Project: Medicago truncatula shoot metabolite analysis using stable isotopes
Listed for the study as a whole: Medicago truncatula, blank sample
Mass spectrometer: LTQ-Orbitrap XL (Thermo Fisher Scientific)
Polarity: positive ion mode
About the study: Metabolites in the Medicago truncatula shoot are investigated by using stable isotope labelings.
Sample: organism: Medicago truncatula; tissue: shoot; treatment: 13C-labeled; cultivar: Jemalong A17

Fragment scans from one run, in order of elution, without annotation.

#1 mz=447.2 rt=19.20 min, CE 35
(130.0,23), (131.0,77), (132.1,100), (133.0,52), (149.1,3), (150.1,3), (167.1,5), (168.1,4), (169.0,3), (278.3,3), (279.2,4), (280.0,4), (297.0,7), (298.1,9), (299.1,5), (300.1,4), (315.1,4), (316.1,5), (383.2,3), (400.2,3), (401.3,10), (402.2,6), (410.2,3), (411.3,5), (428.6,15), (429.4,9), (430.2,3), (438.0,5)

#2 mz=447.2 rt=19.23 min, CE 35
(130.1,9), (131.1,53), (132.0,100), (133.2,73), (148.9,3), (150.1,3), (167.1,2), (168.1,6), (169.1,3), (212.2,3), (279.2,3), (280.1,3), (281.2,5), (282.0,3), (298.1,8), (299.0,6), (316.1,6), (317.0,8), (318.2,5), (385.3,6), (386.3,5), (402.0,5), (403.3,11), (411.9,7), (416.4,4), (430.2,36), (431.3,5), (438.5,5)

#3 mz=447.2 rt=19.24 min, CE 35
(130.1,23), (131.0,67), (132.0,100), (133.1,52), (149.3,4), (167.0,4), (167.9,6), (279.2,6), (280.1,5), (281.2,6), (298.0,5), (299.0,6), (317.2,6), (355.5,4), (384.4,8), (385.2,7), (386.5,6), (393.9,5), (401.3,7), (402.3,17), (403.1,6), (411.3,11), (415.3,4), (428.1,8), (429.1,43), (430.1,9), (437.6,8), (438.3,7)

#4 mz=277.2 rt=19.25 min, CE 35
(114.1,16), (115.1,12), (147.0,4), (217.2,19), (218.2,9), (235.1,5), (260.2,100), (261.2,19)

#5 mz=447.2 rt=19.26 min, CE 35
(131.0,42), (132.0,100), (133.2,63), (149.9,6), (168.1,5), (169.0,6), (280.2,7), (281.2,5), (297.9,14), (299.1,10), (300.0,7), (316.3,9), (317.2,6), (318.2,6), (336.4,6), (385.3,15), (386.2,10), (394.9,8), (402.4,9), (403.3,17), (404.4,7), (412.3,9), (428.5,10), (429.7,15), (430.4,38), (431.3,8), (438.5,7), (439.3,10)

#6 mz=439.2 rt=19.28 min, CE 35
(127.1,7), (259.1,8), (271.1,7), (295.1,18), (307.1,9), (312.9,6), (315.2,100), (316.3,42), (317.2,8), (318.3,6), (348.4,6), (377.4,7), (379.0,10), (379.7,7), (381.0,13), (385.9,14), (390.2,8), (392.9,14), (394.3,32), (395.3,13), (403.2,18), (404.2,11), (407.3,7), (420.8,22), (421.4,73), (422.5,14), (429.7,18), (430.6,13)

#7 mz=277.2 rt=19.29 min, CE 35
(114.1,15), (115.1,12), (147.0,5), (217.2,19), (218.2,10), (235.2,5), (260.2,100), (261.2,17)

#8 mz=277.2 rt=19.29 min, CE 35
(114.0,7), (115.0,12), (116.2,4), (148.2,2), (217.2,3), (218.2,14), (219.2,5), (236.3,4), (261.2,100)

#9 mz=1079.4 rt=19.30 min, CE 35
(990.6,23), (1038.0,20), (1039.0,24), (1040.9,24), (1042.0,33), (1043.0,26), (1043.9,21), (1045.9,39), (1048.8,20), (1050.3,20), (1051.6,41), (1052.4,26), (1053.1,26), (1054.5,54), (1055.5,28), (1057.2,30), (1057.8,89), (1058.8,34), (1060.5,100), (1061.6,55), (1062.3,34), (1063.3,56), (1064.2,37), (1065.0,34), (1066.0,61), (1066.8,38), (1067.6,51), (1068.9,100)

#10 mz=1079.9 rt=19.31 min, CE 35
(1035.6,22), (1039.0,25), (1040.4,26), (1041.4,24), (1043.2,28), (1045.9,56), (1046.5,22), (1047.3,20), (1051.1,17), (1052.9,33), (1053.9,27), (1055.0,32), (1056.1,24), (1057.6,100), (1058.5,17), (1059.3,34), (1060.4,68), (1061.3,86), (1062.3,47), (1063.3,51), (1064.6,96), (1066.3,91), (1067.5,86), (1069.0,83), (1069.8,27)

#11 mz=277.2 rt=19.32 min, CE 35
(114.1,16), (115.1,13), (147.1,5), (217.2,19), (218.2,9), (235.2,5), (260.2,100), (261.3,17)

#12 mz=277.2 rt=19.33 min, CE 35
(114.1,7), (115.1,11), (116.2,4), (174.1,2), (217.2,3), (218.2,14), (219.3,5), (236.2,4), (261.2,100)

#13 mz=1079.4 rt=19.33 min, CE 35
(990.5,24), (1038.8,34), (1043.0,35), (1045.5,29), (1046.2,34), (1051.7,30), (1052.8,35), (1054.0,34), (1055.0,56), (1057.0,31), (1057.8,100), (1058.9,48), (1060.0,56), (1060.7,80), (1061.8,67), (1063.2,64), (1064.3,80), (1065.6,42), (1066.3,63), (1067.4,68), (1068.9,81)

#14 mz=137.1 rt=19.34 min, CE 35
(81.0,5), (90.0,100), (91.1,5), (95.0,5), (109.0,3), (116.2,2), (118.9,12), (120.0,5)

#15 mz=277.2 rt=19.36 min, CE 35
(114.1,16), (115.1,12), (147.1,5), (217.2,21), (218.2,10), (235.2,6), (260.2,100), (261.3,16)

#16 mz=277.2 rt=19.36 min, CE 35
(114.1,8), (115.1,11), (116.2,5), (148.1,2), (174.1,5), (175.2,3), (217.1,3), (218.2,16), (219.2,5), (236.2,6), (260.2,6), (261.2,100)

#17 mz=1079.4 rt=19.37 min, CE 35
(1035.7,22), (1038.5,25), (1041.0,20), (1043.2,35), (1045.0,33), (1046.1,75), (1053.2,28), (1054.4,83), (1055.9,21), (1057.2,70), (1058.0,59), (1059.0,62), (1060.4,89), (1061.3,34), (1061.9,38), (1063.0,72), (1063.7,27), (1064.4,100), (1065.7,84), (1066.3,100), (1067.4,88), (1068.3,28), (1069.1,58)

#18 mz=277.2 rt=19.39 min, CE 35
(114.1,15), (115.1,13), (147.0,5), (174.2,3), (217.2,20), (218.2,10), (235.2,7), (260.2,100), (261.3,18)

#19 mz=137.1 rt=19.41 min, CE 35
(81.0,4), (90.0,100), (91.0,4), (95.1,6), (109.1,2), (119.0,7), (120.0,6)

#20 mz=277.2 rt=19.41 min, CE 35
(114.1,8), (115.2,13), (116.1,5), (148.1,3), (174.1,9), (175.3,5), (201.2,4), (215.2,3), (217.2,4), (218.2,17), (219.3,4), (222.3,2), (235.3,3), (236.2,8), (249.4,3), (260.4,15), (261.2,100), (263.3,5), (268.9,2)

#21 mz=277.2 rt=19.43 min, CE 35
(114.1,14), (115.1,9), (147.1,4), (217.2,15), (218.2,6), (235.2,5), (260.2,100)

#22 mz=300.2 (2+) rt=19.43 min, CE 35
(102.2,6), (123.2,6), (159.1,3), (193.1,100), (202.2,2), (206.2,2), (216.2,10), (234.3,7), (255.3,2), (282.2,7), (283.3,3), (291.2,4), (294.0,3), (345.3,6), (416.3,12), (441.4,2), (538.3,2)

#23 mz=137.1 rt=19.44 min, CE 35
(81.0,4), (90.0,100), (91.0,5), (95.1,6), (109.1,3), (119.0,5), (120.0,7), (125.3,2)

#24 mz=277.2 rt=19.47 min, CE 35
(114.1,13), (115.0,11), (147.0,4), (217.2,15), (218.2,6), (235.2,6), (259.2,5), (260.2,100)

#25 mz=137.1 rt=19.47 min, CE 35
(81.0,4), (90.0,100), (91.0,4), (95.1,6), (109.1,3), (116.3,2), (119.0,4), (120.1,6), (125.0,2)

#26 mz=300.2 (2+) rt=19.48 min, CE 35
(102.2,2), (123.2,3), (193.2,100), (202.2,2), (206.2,4), (216.2,2), (282.1,6), (291.0,3), (345.4,7), (416.2,2)

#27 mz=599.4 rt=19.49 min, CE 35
(202.0,8), (216.1,10), (298.3,100), (302.3,8), (316.3,2), (328.5,2), (345.4,4), (385.4,99), (406.8,3), (411.5,4), (416.4,37), (466.2,3), (467.5,18), (470.2,3), (517.5,2), (536.4,2), (537.9,6), (538.8,4), (545.6,2), (553.0,3), (554.3,5), (555.2,5), (567.9,3), (581.2,24), (582.2,5), (583.5,8), (588.2,2), (589.7,2)

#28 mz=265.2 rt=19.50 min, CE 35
(207.1,3), (208.2,83), (209.1,100)

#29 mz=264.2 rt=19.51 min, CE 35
(207.1,4), (208.1,100), (246.2,3), (247.1,2)

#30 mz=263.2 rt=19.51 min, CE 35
(190.2,2), (207.1,100), (218.1,3), (245.3,5), (246.2,3)

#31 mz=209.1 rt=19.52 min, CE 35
(131.1,3), (137.1,2), (191.1,11), (192.1,100)

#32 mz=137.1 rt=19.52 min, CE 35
(81.1,3), (90.0,100), (91.0,4), (95.1,5), (109.0,3), (116.1,4), (118.9,4), (120.1,6), (125.0,3), (127.8,2)

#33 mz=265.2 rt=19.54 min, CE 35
(208.1,72), (209.1,100)

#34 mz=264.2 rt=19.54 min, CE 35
(208.1,100)

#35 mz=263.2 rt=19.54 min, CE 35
(202.2,3), (206.2,4), (207.1,100), (218.1,4), (245.3,5), (246.2,3)

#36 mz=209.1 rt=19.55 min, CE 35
(191.1,10), (192.1,100)

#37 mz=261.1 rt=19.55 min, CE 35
(188.2,2), (205.1,100), (217.1,3), (243.2,4)

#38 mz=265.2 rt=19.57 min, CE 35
(208.1,72), (209.1,100)

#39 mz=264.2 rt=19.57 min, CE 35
(207.2,5), (208.2,100), (222.2,3), (246.1,3), (249.3,3)

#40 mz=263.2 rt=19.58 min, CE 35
(128.2,2), (190.1,3), (202.2,6), (203.3,2), (207.1,100), (218.2,4), (245.2,4), (247.2,2), (248.3,2)

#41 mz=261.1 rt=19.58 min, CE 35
(205.1,100), (217.2,2), (243.1,3)

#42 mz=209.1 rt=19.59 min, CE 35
(137.1,2), (191.4,20), (192.1,100)

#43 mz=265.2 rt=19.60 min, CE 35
(208.1,73), (209.1,100)

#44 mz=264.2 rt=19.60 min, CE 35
(208.1,100)

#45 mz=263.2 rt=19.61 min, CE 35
(190.2,2), (201.3,2), (202.2,7), (207.1,100), (217.9,4), (245.2,6), (246.4,2), (247.3,2)

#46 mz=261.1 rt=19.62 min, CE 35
(141.1,4), (147.0,4), (200.2,3), (205.1,100), (217.1,2), (243.1,9), (246.2,3)

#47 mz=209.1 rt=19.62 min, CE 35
(191.3,13), (192.1,100)

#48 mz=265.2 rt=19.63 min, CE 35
(208.1,68), (209.1,100)

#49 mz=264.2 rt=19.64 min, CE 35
(203.2,2), (208.1,100), (246.2,3)

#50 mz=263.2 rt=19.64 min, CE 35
(202.3,5), (207.0,100), (218.2,2), (242.5,2), (245.2,5)

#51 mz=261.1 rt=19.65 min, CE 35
(141.1,8), (147.0,9), (200.2,3), (205.2,100), (214.2,3), (215.2,2), (217.1,2), (243.1,14), (246.2,6)
